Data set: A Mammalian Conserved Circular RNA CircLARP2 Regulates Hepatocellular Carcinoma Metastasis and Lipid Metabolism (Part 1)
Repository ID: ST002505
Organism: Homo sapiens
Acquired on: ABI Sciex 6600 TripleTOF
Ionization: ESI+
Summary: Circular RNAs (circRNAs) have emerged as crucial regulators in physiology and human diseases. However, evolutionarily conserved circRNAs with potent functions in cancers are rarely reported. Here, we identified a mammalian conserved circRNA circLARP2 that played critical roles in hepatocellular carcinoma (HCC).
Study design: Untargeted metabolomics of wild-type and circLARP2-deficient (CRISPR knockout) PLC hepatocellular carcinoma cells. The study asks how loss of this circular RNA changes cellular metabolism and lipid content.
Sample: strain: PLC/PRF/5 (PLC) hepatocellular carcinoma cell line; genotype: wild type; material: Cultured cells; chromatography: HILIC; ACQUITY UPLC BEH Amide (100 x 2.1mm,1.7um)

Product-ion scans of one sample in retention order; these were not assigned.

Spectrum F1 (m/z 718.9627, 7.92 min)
strong (>30%): 314.9585 426.9962
medium (5-30%): 200.9386 383.9862 394.9065 429.6980 602.9485 700.9348 718.9590

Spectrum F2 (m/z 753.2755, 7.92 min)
strong (>30%): 70.0646 101.0656 227.1044 370.2091 373.2055 384.1322 416.1479 427.2314 450.9984 467.2390 472.1452 473.1686 506.2318 536.2382 543.1786 573.8075 635.3484 690.2132 708.2457 753.2736

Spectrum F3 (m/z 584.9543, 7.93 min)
strong (>30%): 176.9939 292.9786
medium (5-30%): 274.9768 293.0027
weak (<5%): 70.0634 86.0973 148.0755 226.1124 325.0332 370.9720 374.1535 476.2609 488.1780 488.2401

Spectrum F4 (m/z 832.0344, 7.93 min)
strong (>30%): 428.0160 428.0363
medium (5-30%): 136.0590 136.0705 426.9555 426.9642 426.9962 427.0136 427.9898 525.2604 701.9136 770.0502 770.3505 770.3895 770.7054 770.7367 799.9037 832.0304

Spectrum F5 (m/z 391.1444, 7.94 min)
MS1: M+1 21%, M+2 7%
strong (>30%): 84.0470 87.0518 87.0584 97.0298 101.0685 102.0513 102.0641 112.0352 112.0441 129.0639 130.0492 133.0599 134.0440 142.0373 149.0228 172.0358 228.0226 228.0501 241.0737 244.0853 245.0588 259.0817

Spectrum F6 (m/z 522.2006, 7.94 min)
strong (>30%): 173.0585 190.0782 204.0843 319.1172
medium (5-30%): 110.0642 129.0623 146.0817 302.0901 319.1348 378.0045

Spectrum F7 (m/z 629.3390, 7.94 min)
strong (>30%): 70.0693 84.0457 84.0753 86.0948 86.1039 101.0713 120.0770 129.1006 136.0772 200.9249 226.1506 231.0820 301.1944 336.9310 353.2159 369.0262 369.1531 372.2157 377.2180 485.3015 511.2814 629.3384

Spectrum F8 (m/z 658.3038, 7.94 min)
strong (>30%): 658.2995
medium (5-30%): 133.0793 136.0657 169.1105 311.1771 328.0603 354.2228 382.1879 382.2098 459.2700 511.2591 640.2749 640.2998

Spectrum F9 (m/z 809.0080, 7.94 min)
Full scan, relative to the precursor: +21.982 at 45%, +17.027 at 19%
strong (>30%): 405.0069 484.9610
medium (5-30%): 97.0242 274.9584 274.9747 292.9741 292.9909 307.0463 484.9332 484.9827 808.9996
weak (<5%): 372.9399 403.7325 483.0227 501.0132 501.0478 697.3537 711.0164 717.6942 806.3119

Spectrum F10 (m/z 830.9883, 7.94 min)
strong (>30%): 426.9792
medium (5-30%): 769.7195 830.9979
weak (<5%): 296.9514 329.0257 411.1839 506.9629 769.6767 770.0315 770.0744 785.1843 814.3361

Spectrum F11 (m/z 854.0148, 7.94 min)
strong (>30%): 450.0146
medium (5-30%): 86.0948 348.0638 426.9705 448.9451 448.9897 449.0106 449.9490 528.9356 529.9088 653.3262 673.2194 718.9145 756.0228 773.3652 825.4333 837.0243 837.0528 837.0853 851.4247

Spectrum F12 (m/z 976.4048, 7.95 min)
strong (>30%): 976.4036
medium (5-30%): 449.2131 528.2022
weak (<5%): 168.0613 449.2280 449.2518 814.3762 874.1508 967.1475 967.6545

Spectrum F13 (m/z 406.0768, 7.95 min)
strong (>30%): 97.0326 98.0304 194.0745
medium (5-30%): 60.0536 70.0646 113.0250 114.0252 148.0688 176.1184 178.9456 194.1097 228.0629 241.0869

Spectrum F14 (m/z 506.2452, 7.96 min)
strong (>30%): 46.0623 70.0693 136.0625 152.0572 238.8730 241.0847 278.0663 279.0583 377.0408 377.0681 488.0824

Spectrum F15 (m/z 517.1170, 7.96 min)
strong (>30%): 97.0270 136.0575 348.0639
medium (5-30%): 70.0635 81.0266 170.0621 184.0665 402.2262

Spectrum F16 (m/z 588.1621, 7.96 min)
strong (>30%): 70.0646 184.0741 355.0644 588.1556
medium (5-30%): 184.0932 257.0749 285.1665 355.0486 371.1944 471.9626

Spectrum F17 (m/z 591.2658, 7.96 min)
strong (>30%): 591.2609
medium (5-30%): 70.0670 72.0797 97.0257 129.1055 186.0507 195.1095 213.1216 226.1507 243.1444 266.1501 444.1762 482.7665 573.3068

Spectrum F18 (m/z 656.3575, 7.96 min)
strong (>30%): 656.3506
medium (5-30%): 70.0646 86.0909 110.0731 152.0641 227.0878 323.1792 333.2193 364.0573 423.2244 430.2551 550.7940 551.2822 638.2215 638.3351

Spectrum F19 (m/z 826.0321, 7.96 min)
strong (>30%): 405.0098 484.9828 809.0157 809.0637
medium (5-30%): 97.0243 136.0789 274.9818 292.9669 292.9838 307.0242 307.0340 307.0488 354.9268 484.9550 501.0133 631.0777 656.3650 678.9854 711.0428 808.3764 823.7993

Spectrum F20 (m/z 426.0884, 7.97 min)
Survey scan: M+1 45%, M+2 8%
strong (>30%): 136.0641 214.0807
medium (5-30%): 84.0431 85.0406 96.0385 97.0284 114.0582 123.0470 142.0508 165.0672 169.0612 170.0309 186.0833 187.0718 196.0627 211.0730 215.0728 239.0620 265.0806 282.1089 293.0776 426.0825

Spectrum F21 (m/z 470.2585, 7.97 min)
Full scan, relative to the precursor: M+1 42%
strong (>30%): 84.0831 470.2607
medium (5-30%): 70.0623 115.0840 129.0927 209.1299 227.1090 231.0457 337.0704 337.2149 341.1226 355.2021

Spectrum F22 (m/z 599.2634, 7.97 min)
strong (>30%): 70.0635 413.1954 413.2182 599.2698
medium (5-30%): 316.1396 493.7552

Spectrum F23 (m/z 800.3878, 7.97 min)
strong (>30%): 800.3896
weak (<5%): 314.9539 396.0779 760.3876 797.9108

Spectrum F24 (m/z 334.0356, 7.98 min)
strong (>30%): 76.0325 84.0432 97.0257 100.0174 130.0445 132.0117 142.0491 154.0269 172.0433 188.0630 200.0356
medium (5-30%): 69.0369 86.0023 96.0440 98.9830 100.0751 102.0528 128.0078 136.0592 159.0728 170.0365 170.0566

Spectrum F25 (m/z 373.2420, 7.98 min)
strong (>30%): 70.0647 84.0831 88.0762 96.0482 100.0708 100.0821 130.0861 162.0642 170.0530 199.0986 229.0487 245.1513 343.2438 356.0714

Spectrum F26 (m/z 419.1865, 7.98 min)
strong (>30%): 70.0623 84.0754 112.0829 116.0660 158.0836 175.1203 181.0572 206.0505 207.0522 217.0931 252.0975 258.1237 304.1477 304.1649 419.1898

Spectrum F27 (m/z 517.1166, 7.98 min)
strong (>30%): 136.0592 348.0692 348.0823
medium (5-30%): 70.0635 72.0773 81.0304 97.0257 170.0493 227.0709 402.2179

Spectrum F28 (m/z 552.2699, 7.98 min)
strong (>30%): 70.0658 72.0821 87.0493 110.0790 126.0518 203.0639 220.0827 349.1134 349.1423 349.1790 479.1333

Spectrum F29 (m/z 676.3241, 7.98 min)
strong (>30%): 676.3335
medium (5-30%): 44.0523 70.0635 72.0845 84.0393 86.0935 86.1000 101.0714 104.0570 106.0518 112.0829 136.0592 141.0944 146.0546 146.0716 244.0898 330.0386 432.0059 450.0238 529.9835 625.9907 644.0106

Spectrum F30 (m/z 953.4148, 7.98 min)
strong (>30%): 953.4225
medium (5-30%): 935.4062
weak (<5%): 684.3420 802.3350 802.3748 815.3273 950.3704 950.3964

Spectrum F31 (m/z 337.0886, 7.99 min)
strong (>30%): 97.0229 108.0568 124.0327 124.0436 125.0363 125.0834
medium (5-30%): 56.0499 69.0311 70.0576 98.0277 154.0810 182.0892 204.9084 238.9188 257.1111

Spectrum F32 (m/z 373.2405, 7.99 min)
strong (>30%): 70.0588 70.0647 72.0821 84.0818 96.0510 100.0751 136.0511 158.0836 161.0818 162.0517 167.0865 175.1036 186.0739 227.0837 245.1096 245.1536 258.1080 275.0682 343.2336 373.2388

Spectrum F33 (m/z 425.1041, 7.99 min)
strong (>30%): 84.0509 97.0326 126.0708 136.0609 168.0834 197.1050 225.0891 225.1018 247.0892 284.0620 341.0943
medium (5-30%): 70.0635 84.0599 86.1000 98.0360 112.0353 112.0546 114.0508 136.0708 150.0660 196.0647 213.0479

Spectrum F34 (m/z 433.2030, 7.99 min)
strong (>30%): 70.0682 175.1166 304.1650 416.1602 433.2043
medium (5-30%): 98.9802 158.0960 175.1297 190.0726 203.0720 221.0678 221.0929 221.1054 241.0805 287.1254 388.1839 415.2033

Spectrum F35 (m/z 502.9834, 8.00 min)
strong (>30%): 97.0271
medium (5-30%): 113.0370 129.1056 145.0544 152.0556 243.0766 292.9864 307.0342 405.0186

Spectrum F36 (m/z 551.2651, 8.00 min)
strong (>30%): 70.0659 129.1024 147.1163 243.1402 243.1489 244.1206 348.1742 348.2214
medium (5-30%): 84.0780 110.0702 126.0534 130.0814 198.1204 211.1078 226.1128 275.1148 313.1487 314.1416 331.1552 400.2112 413.2014 431.2265

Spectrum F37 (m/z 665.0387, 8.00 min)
strong (>30%): 70.0659 97.0271 136.0626 232.0894 233.0838 307.0219 349.0768 405.0073 428.0284 428.0575 429.0291 429.0524 524.0416 524.0544 524.0770 525.0521 525.0844 542.0634 543.0814
medium (5-30%): 137.0560 152.0573 227.0604

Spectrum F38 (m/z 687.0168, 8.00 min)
strong (>30%): 355.0673 355.0912 426.9999 484.0892 484.1356
medium (5-30%): 70.0647 97.0243 104.0485 136.0544 223.0760 286.1310 355.1070 484.1572 539.6516 590.3083 655.8076

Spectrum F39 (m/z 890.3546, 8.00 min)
strong (>30%): 890.3586
medium (5-30%): 86.0987 330.0642 515.1976 515.2326

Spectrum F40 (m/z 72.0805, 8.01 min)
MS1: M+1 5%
strong (>30%): 42.0362 56.0499 57.0645 72.0833

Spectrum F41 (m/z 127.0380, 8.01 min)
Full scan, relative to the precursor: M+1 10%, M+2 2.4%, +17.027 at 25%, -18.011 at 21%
strong (>30%): 41.0373

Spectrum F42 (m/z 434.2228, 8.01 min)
strong (>30%): 84.0793 129.1072 186.1218 297.1454 315.1661
medium (5-30%): 70.0682 110.0688 136.0609 169.0960 184.0723 231.0800 231.1078 240.1192 280.1182 297.1551 304.1527 305.1657 315.1786 381.1587

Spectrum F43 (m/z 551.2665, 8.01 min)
strong (>30%): 70.0635 129.1040 130.0910 147.1044 348.1847
medium (5-30%): 171.1083 243.1270 243.1445 314.1392 331.1603 348.2136

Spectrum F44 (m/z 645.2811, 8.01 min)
strong (>30%): 70.0647 84.0432 86.0909 89.0562 102.0471 110.0673 120.0786 165.1034 241.0216 276.1273 276.1460 277.1393 326.1697 395.1391 395.1698 466.2350 466.2563 494.2365 512.2228 512.2482 630.2947 645.2881

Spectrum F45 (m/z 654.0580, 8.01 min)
strong (>30%): 136.0658 508.0048 604.0198
medium (5-30%): 97.0271 232.0808 273.0095 410.0339 428.0488 489.9876 506.0367 524.0737 622.0103 622.0453
weak (<5%): 70.0623 86.0948 110.0732 176.9923 312.0331 323.1693 330.0413 433.1575 451.1605

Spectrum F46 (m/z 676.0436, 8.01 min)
strong (>30%): 70.0612 86.0935 104.0485 146.0598 240.0953 330.0515 386.1682 431.9856 432.0089 450.0031 529.9643 529.9772 614.3275 625.9944 676.0414
medium (5-30%): 56.0478 187.0700 200.1112 226.1424 232.0787 244.0921 529.9417

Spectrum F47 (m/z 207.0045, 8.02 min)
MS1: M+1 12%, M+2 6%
strong (>30%): 53.0405 53.0467 81.0329 81.0418 98.9872 107.0701 109.0406 124.0890

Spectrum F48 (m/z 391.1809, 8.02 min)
strong (>30%): 76.0166 76.0215 84.0483 84.0779 97.0312 98.9830 100.0188 102.0542 112.0278 116.0160 128.0189 128.0634 129.0975 130.0861 147.1163 162.0195 176.9979 179.0490 211.0527 225.1143 227.1323 258.1395

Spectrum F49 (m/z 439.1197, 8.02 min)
strong (>30%): 70.0647 84.0470 84.0586 126.0581 128.0698 130.0461 147.1009 147.1163 177.1176 192.0713 194.0804 209.0730 211.1221 239.1034 239.1164 256.0958 259.0954 260.0939 313.1337 355.1149 367.0988 386.0742

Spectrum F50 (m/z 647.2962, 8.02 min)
strong (>30%): 97.0271 136.0609 243.0831 405.0128 629.3071
medium (5-30%): 55.0529 70.0623 145.0984 243.0590 274.0855 274.1041 330.0488 356.0768 404.9675 408.9618 421.0736 422.0632 422.0863 432.1899 470.9467 501.2022 563.1274

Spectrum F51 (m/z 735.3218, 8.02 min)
strong (>30%): 70.0658 481.2426 549.2057

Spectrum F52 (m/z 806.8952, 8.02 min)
strong (>30%): 806.9031
medium (5-30%): 70.0564 708.9126 733.8975 742.9014 742.9320 747.3701

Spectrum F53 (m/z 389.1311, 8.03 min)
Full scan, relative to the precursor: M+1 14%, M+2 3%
strong (>30%): 84.0792 128.0730 130.0829 225.1228 273.1534
medium (5-30%): 81.0317 82.0646 96.0427 110.0569 147.1129 180.0979 212.1360 246.1292 255.1320 291.1611 371.1160
weak (<5%): 81.0431 98.0596 110.0702 111.0424 144.0643 164.1082

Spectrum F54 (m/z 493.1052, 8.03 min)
strong (>30%): 70.0635 72.0773 97.0312 112.0487 136.0592 138.0498 162.0266 162.0374 170.0548 237.1323 243.1379 259.0954 281.0903 281.1092

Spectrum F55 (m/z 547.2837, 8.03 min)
strong (>30%): 70.0623 72.0773 129.0959 348.1898 397.2227 431.0834 512.2481 529.2462 530.2327 547.2809

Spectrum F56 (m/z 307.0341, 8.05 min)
strong (>30%): 97.0242 97.0325 112.0173 116.0144 140.0197 158.0321 169.0482 186.0218 197.0297 243.0346
medium (5-30%): 59.0569 70.0610 84.0778 112.0262 132.0793 166.0452 197.0376 215.0417

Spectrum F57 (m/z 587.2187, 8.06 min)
strong (>30%): 180.0882
medium (5-30%): 70.0599 138.0446 184.0701 204.0781

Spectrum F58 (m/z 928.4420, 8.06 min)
strong (>30%): 928.4556
weak (<5%): 204.0822 473.2360 507.9754 878.8928 900.7903 911.3565

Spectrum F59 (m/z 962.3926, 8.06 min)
strong (>30%): 374.1617 627.2984
medium (5-30%): 341.1716 375.1518 375.1763 435.2181 470.2266 474.1779 528.1760 528.2083 541.2416 541.3036 612.2697 612.3080 628.2843 628.3089 698.3517 755.3732 800.3370 812.3757 911.4413 912.4428

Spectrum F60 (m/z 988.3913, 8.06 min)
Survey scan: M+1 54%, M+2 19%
strong (>30%): 988.3827
weak (<5%): 70.0599 70.0681 473.1748 473.2145 516.1923 602.2380 613.2507 627.3231 841.2897 841.3304 841.3630 962.4459 970.3571 983.4894 985.2618 985.3103 985.3412 985.3897

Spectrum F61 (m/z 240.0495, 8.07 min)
strong (>30%): 60.0513 70.0669 97.0795 195.1073

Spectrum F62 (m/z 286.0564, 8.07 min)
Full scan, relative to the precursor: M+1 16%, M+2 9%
strong (>30%): 70.0622 84.0765 194.0449

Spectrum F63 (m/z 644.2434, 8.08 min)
strong (>30%): 70.0681 180.0882 316.1393 316.1592 329.1809 329.1962
medium (5-30%): 71.0644 84.0791 387.1816 459.2605 468.1994 526.2368 635.3096 642.3918
